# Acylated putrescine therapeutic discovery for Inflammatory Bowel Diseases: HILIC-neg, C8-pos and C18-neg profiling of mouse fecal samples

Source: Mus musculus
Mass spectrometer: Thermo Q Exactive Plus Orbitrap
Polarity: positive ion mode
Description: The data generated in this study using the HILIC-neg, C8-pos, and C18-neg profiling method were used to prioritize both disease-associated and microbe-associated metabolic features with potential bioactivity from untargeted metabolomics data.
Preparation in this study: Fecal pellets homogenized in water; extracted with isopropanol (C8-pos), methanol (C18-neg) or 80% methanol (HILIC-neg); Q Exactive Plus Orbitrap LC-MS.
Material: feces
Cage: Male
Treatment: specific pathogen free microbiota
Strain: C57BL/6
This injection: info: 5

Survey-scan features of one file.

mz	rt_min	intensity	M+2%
241.118	0.62	6.2e5	-
353.170	0.62	5.9e5	-
294.181	0.62	5.7e5	-
333.144	0.62	5.6e5	-
283.165	0.62	5.6e5	-
246.133	0.62	5.3e5	-
311.196	0.62	5.0e5	-
226.107	0.62	4.8e5	-
237.123	0.62	4.5e5	-
282.181	0.62	4.0e5	-
304.165	0.62	4.0e5	-
312.144	0.62	3.7e5	-
241.154	0.62	3.7e5	-
327.191	0.62	3.6e5	-
265.191	0.62	3.6e5	-
347.160	0.62	3.3e5	-
296.149	0.62	3.3e5	-
280.202	0.62	3.1e5	-
280.165	0.62	3.0e5	-
396.212	0.62	3.0e5	-
347.094	0.62	2.9e5	-
285.155	0.62	2.8e5	-
310.212	0.62	2.8e5	-
224.092	0.62	2.6e5	-
221.128	0.62	2.4e5	-
306.154	0.62	2.4e5	-
249.123	0.62	2.3e5	-
345.181	0.62	2.3e5	-
361.175	0.62	2.2e5	-
585.328	0.62	2.1e5	-
307.122	0.62	2.1e5	-
319.128	0.62	1.3e6	-
284.196	0.62	1.2e6	-
289.139	0.62	1.2e6	-
225.123	0.62	1.1e6	-
354.154	0.62	8.7e5	-
240.123	0.62	8.0e5	-
337.175	0.62	6.0e5	-
494.209	0.62	5.5e5	-
230.138	0.62	4.9e5	-
270.181	0.62	4.8e5	-
300.144	0.62	4.5e5	-
509.275	0.62	4.2e5	-
229.118	0.62	3.3e5	-
315.170	0.62	3.2e5	-
329.170	0.62	3.2e5	-
284.149	0.62	2.9e5	-
297.180	0.62	2.8e5	-
234.098	0.62	2.8e5	-
232.118	0.62	2.7e5	-
291.048	0.62	2.6e5	-
289.089	0.62	2.5e5	-
409.196	0.62	2.5e5	-
331.233	0.62	2.5e5	-
246.112	0.62	2.4e5	-
255.170	0.62	2.2e5	-
317.218	0.62	2.2e5	-
252.170	0.62	2.2e5	-
231.084	0.63	1.1e6	-
287.142	0.63	9.3e5	-
295.126	0.63	9.3e5	-
271.140	0.63	8.4e5	-
281.111	0.63	7.4e5	-
307.043	0.63	6.7e5	-
273.144	0.63	6.1e5	-
228.084	0.63	6.0e5	-
285.144	0.63	5.4e5	-
253.118	0.63	4.5e5	-
239.150	0.63	4.5e5	-
272.112	0.63	3.5e5	-
260.123	0.63	3.4e5	-
340.131	0.63	3.3e5	-
260.196	0.63	2.7e5	-
307.089	0.63	2.7e5	-
291.133	0.63	2.6e5	-
237.084	0.64	9.3e5	-
436.183	0.64	2.9e5	-
399.232	0.64	2.8e5	-
224.128	0.64	2.8e5	-
258.095	0.64	2.8e5	-
235.108	0.64	2.2e5	-
252.084	0.64	8.0e5	-
269.113	0.64	6.1e5	-
230.102	0.64	5.9e5	-
291.069	0.64	5.4e5	-
331.099	0.64	3.2e5	-
293.111	0.64	2.9e5	-
259.079	0.64	2.3e5	-
275.074	0.64	2.1e5	-
291.094	0.65	4.1e5	-
228.123	0.65	2.8e5	-
251.101	0.65	2.4e5	-
270.095	0.65	3.0e5	-
310.137	0.65	2.9e5	-
268.117	0.66	3.9e5	-
253.165	0.66	4.6e5	-
265.079	0.67	2.2e5	-
308.171	0.67	2.1e5	-
475.255	0.68	3.2e5	-
284.110	0.68	4.3e5	-
352.139	0.68	3.1e5	-
307.140	0.68	2.9e5	-
263.175	0.68	2.4e5	-
539.286	0.68	2.4e5	-
325.194	0.68	2.3e5	-
335.160	0.69	6.9e5	-
270.133	0.69	5.4e5	-
392.217	0.69	4.9e5	-
281.092	0.69	4.2e5	-
351.154	0.69	4.0e5	-
296.160	0.69	3.4e5	-
352.186	0.69	3.2e5	-
365.171	0.69	3.0e5	-
231.134	0.69	2.9e5	-
346.176	0.69	2.9e5	-
264.123	0.69	2.7e5	-
426.259	0.69	2.6e5	-
277.117	0.69	2.6e5	-
294.133	0.69	2.6e5	-
553.302	0.69	2.6e5	-
312.192	0.69	2.6e5	-
303.170	0.69	2.5e5	-
245.100	0.69	2.3e5	-
246.206	0.69	1.3e6	-
230.042	0.69	9.6e5	-
473.239	0.69	9.0e5	-
493.281	0.69	8.7e5	-
350.207	0.69	8.3e5	-
290.160	0.69	8.2e5	-
375.191	0.69	8.0e5	59
310.176	0.69	7.8e5	-
321.217	0.69	7.6e5	-
231.170	0.69	7.6e5	-
439.163	0.69	7.5e5	-
295.165	0.69	7.4e5	-
362.207	0.69	7.3e5	-
320.197	0.69	7.0e5	-
368.218	0.69	7.0e5	-
443.229	0.69	6.9e5	-
306.181	0.69	6.6e5	-
452.192	0.69	6.3e5	-
336.191	0.69	6.2e5	-
476.307	0.69	6.0e5	-
267.170	0.69	6.0e5	-
220.118	0.69	5.9e5	-
322.176	0.69	5.6e5	-
444.281	0.69	5.5e5	-
442.268	0.69	5.5e5	-
279.170	0.69	5.2e5	-
323.160	0.69	5.0e5	-
430.265	0.69	4.6e5	-
235.144	0.69	4.5e5	-
228.069	0.69	4.5e5	-
293.149	0.69	4.4e5	-
302.207	0.69	4.4e5	-
360.192	0.69	3.8e5	-
293.186	0.69	3.8e5	-
319.165	0.69	3.7e5	-
342.155	0.69	3.7e5	-
584.357	0.69	3.7e5	-
300.192	0.69	3.6e5	-
329.152	0.69	3.6e5	-
341.207	0.69	3.5e5	-
434.227	0.69	3.5e5	-
328.223	0.69	3.5e5	-
402.235	0.69	3.5e5	-
437.169	0.69	3.4e5	-
357.147	0.69	3.4e5	-
340.223	0.69	3.3e5	-
291.170	0.69	3.3e5	-
396.192	0.69	3.2e5	-
254.138	0.69	3.1e5	-
652.411	0.69	3.1e5	-
321.181	0.69	3.1e5	-
315.155	0.69	3.1e5	-
414.234	0.69	3.0e5	-
260.149	0.69	3.0e5	-
221.165	0.69	2.9e5	-
256.190	0.69	2.8e5	-
387.155	0.69	2.8e5	-
318.181	0.69	2.7e5	-
222.112	0.69	2.7e5	-
233.165	0.69	2.7e5	-
305.186	0.69	2.7e5	-
383.181	0.69	2.6e5	-
343.129	0.69	2.6e5	-
369.165	0.69	2.5e5	-
354.184	0.69	2.5e5	-
500.309	0.69	2.5e5	-
271.081	0.69	2.5e5	-
306.133	0.69	2.5e5	-
394.233	0.69	2.4e5	-
268.202	0.69	2.4e5	-
235.180	0.69	2.4e5	-
269.186	0.69	2.3e5	-
362.171	0.69	2.3e5	-
390.213	0.69	2.3e5	-
292.165	0.69	2.3e5	-
438.237	0.69	2.3e5	-
409.244	0.69	2.2e5	-
266.139	0.69	2.2e5	-
308.160	0.69	2.2e5	-
286.176	0.69	2.2e5	-
276.217	0.69	2.2e5	-
325.139	0.69	2.1e5	-
361.184	0.69	2.1e5	-
639.324	0.69	1.2e6	-
322.212	0.69	1.2e6	-
269.132	0.69	1.2e6	-
297.144	0.69	1.2e6	-
593.334	0.69	1.1e6	-
311.160	0.69	1.1e6	-
274.237	0.69	1.1e6	-
611.267	0.69	1.1e6	-
292.248	0.69	1.1e6	-
505.279	0.69	1.0e6	-
338.207	0.69	1.0e6	-
303.134	0.69	9.9e5	-
394.150	0.69	9.2e5	-
352.223	0.69	9.0e5	-
441.202	0.69	8.5e5	-
263.139	0.69	8.2e5	-
232.154	0.69	8.2e5	-
306.264	0.69	8.1e5	-
477.270	0.69	8.0e5	-
244.118	0.69	7.9e5	-
520.333	0.69	7.3e5	-
447.237	0.69	6.9e5	-
364.223	0.69	6.7e5	-
564.359	0.69	6.6e5	-
480.278	0.69	6.5e5	-
415.186	0.69	6.5e5	-
260.222	0.69	6.5e5	-
246.170	0.69	6.4e5	-
432.280	0.69	6.3e5	-
488.253	0.69	6.3e5	-
453.343	0.69	6.1e5	-
319.201	0.69	6.0e5	-
498.288	0.69	6.0e5	-
307.165	0.69	5.9e5	-
356.228	0.69	5.7e5	-
336.228	0.69	5.6e5	-
325.175	0.69	5.4e5	-
618.238	0.69	5.4e5	-
388.254	0.69	5.4e5	-
309.181	0.69	5.2e5	-
520.281	0.69	5.0e5	-
357.181	0.69	5.0e5	-
334.212	0.69	4.9e5	-
563.322	0.69	4.9e5	-
237.160	0.69	4.8e5	-
265.154	0.69	4.8e5	-
608.385	0.69	4.7e5	-
326.160	0.69	4.7e5	-
366.182	0.69	4.7e5	-
541.338	0.69	4.6e5	-
414.202	0.69	4.6e5	-
267.113	0.69	4.5e5	-
336.202	0.69	4.5e5	-
413.169	0.69	4.5e5	-
251.175	0.69	4.4e5	-
342.212	0.69	4.4e5	-
245.186	0.69	4.3e5	-
380.217	0.69	4.3e5	-
488.306	0.69	4.2e5	-
301.155	0.69	4.1e5	-
459.259	0.69	4.1e5	-
346.212	0.69	4.0e5	-
288.253	0.69	4.0e5	-
339.155	0.69	4.0e5	-
364.186	0.69	4.0e5	-
399.260	0.69	4.0e5	-
462.269	0.69	3.9e5	-
344.228	0.69	3.9e5	-
474.291	0.69	3.9e5	-
317.113	0.69	3.8e5	-
499.253	0.69	3.8e5	-
264.171	0.69	3.7e5	-
261.123	0.69	3.7e5	-
463.183	0.69	3.7e5	-
283.108	0.69	3.6e5	-
334.176	0.69	3.6e5	-
446.260	0.69	3.6e5	-
382.233	0.69	3.5e5	-
346.186	0.69	3.5e5	-
367.186	0.69	3.5e5	-
339.191	0.69	3.5e5	-
321.144	0.69	3.4e5	-
366.202	0.69	3.4e5	-
404.229	0.69	3.4e5	-
324.144	0.69	3.4e5	-
499.290	0.69	3.4e5	-
384.192	0.69	3.3e5	-
359.229	0.69	3.3e5	-
727.350	0.69	3.3e5	-
590.322	0.69	3.3e5	-
336.144	0.69	3.2e5	-
606.369	0.69	3.2e5	-
285.180	0.69	3.2e5	-
332.217	0.69	3.2e5	-
309.144	0.69	3.2e5	-
398.207	0.69	3.2e5	-
249.160	0.69	3.2e5	-
289.118	0.69	3.2e5	-
404.217	0.69	3.1e5	-
348.191	0.69	3.1e5	-
264.217	0.69	3.1e5	-
288.192	0.69	3.1e5	-
696.437	0.69	3.1e5	-
236.091	0.69	3.0e5	-
233.149	0.69	3.0e5	-
349.175	0.69	3.0e5	-
484.280	0.69	3.0e5	-
446.227	0.69	3.0e5	-
275.139	0.69	2.9e5	-
342.238	0.69	2.9e5	-
562.343	0.69	2.9e5	-
313.139	0.69	2.9e5	-
531.311	0.69	2.8e5	-
515.285	0.69	2.8e5	-
374.207	0.69	2.7e5	-
282.133	0.69	2.7e5	-
332.170	0.69	2.7e5	-
341.152	0.69	2.7e5	-
370.207	0.69	2.7e5	-
598.336	0.69	2.6e5	-
395.228	0.69	2.6e5	-
416.250	0.69	2.6e5	-
316.175	0.69	2.6e5	-
337.212	0.69	2.6e5	-
350.171	0.69	2.5e5	-
260.160	0.69	2.5e5	-
331.165	0.69	2.5e5	-
310.186	0.69	2.5e5	-
289.154	0.69	2.4e5	-
519.281	0.69	2.4e5	-
262.128	0.69	2.4e5	-
340.197	0.69	2.4e5	-
317.157	0.69	2.4e5	-
373.244	0.69	2.3e5	-
365.218	0.69	2.3e5	-
443.252	0.69	2.3e5	-
339.202	0.69	2.3e5	-
292.175	0.69	2.3e5	-
307.128	0.69	2.2e5	-
566.428	0.69	2.2e5	-
252.123	0.69	2.2e5	-
351.191	0.69	2.1e5	-
421.244	0.69	2.1e5	-
385.211	0.70	1.3e6	-
541.265	0.70	1.3e6	-
533.297	0.70	1.3e6	-
591.319	0.70	1.0e6	-
269.174	0.70	8.4e5	-
533.325	0.70	7.0e5	-
279.134	0.70	6.8e5	-
281.149	0.70	6.6e5	-
535.275	0.70	6.4e5	-
400.254	0.70	6.1e5	-
258.206	0.70	5.7e5	-
502.322	0.70	5.1e5	-
376.223	0.70	4.9e5	-
332.197	0.70	4.6e5	-
555.279	0.70	4.5e5	-
354.213	0.70	4.3e5	-
344.197	0.70	4.2e5	-
296.197	0.70	4.1e5	-
366.238	0.70	3.8e5	-
381.212	0.70	3.8e5	-
516.301	0.70	3.7e5	-
251.139	0.70	3.6e5	-
597.288	0.70	3.6e5	-
435.235	0.70	3.6e5	-
338.171	0.70	3.6e5	-
567.281	0.70	3.4e5	-
239.089	0.70	3.3e5	-
304.175	0.70	3.3e5	-
277.154	0.70	3.3e5	-
334.186	0.70	3.3e5	-
320.161	0.70	3.2e5	-
323.196	0.70	3.2e5	-
445.232	0.70	3.2e5	-
327.171	0.70	3.2e5	-
390.202	0.70	3.2e5	-
305.149	0.70	3.1e5	-
468.244	0.70	3.1e5	-
320.279	0.70	3.1e5	-
392.229	0.70	3.0e5	-
348.228	0.70	3.0e5	-
350.218	0.70	3.0e5	-
357.213	0.70	3.0e5	-
223.108	0.70	2.9e5	-
350.243	0.70	2.9e5	-
388.221	0.70	2.8e5	-
273.131	0.70	2.7e5	-
318.264	0.70	2.7e5	-
415.222	0.70	2.7e5	-
358.259	0.70	2.7e5	-
362.217	0.70	2.7e5	-
568.313	0.70	2.7e5	-
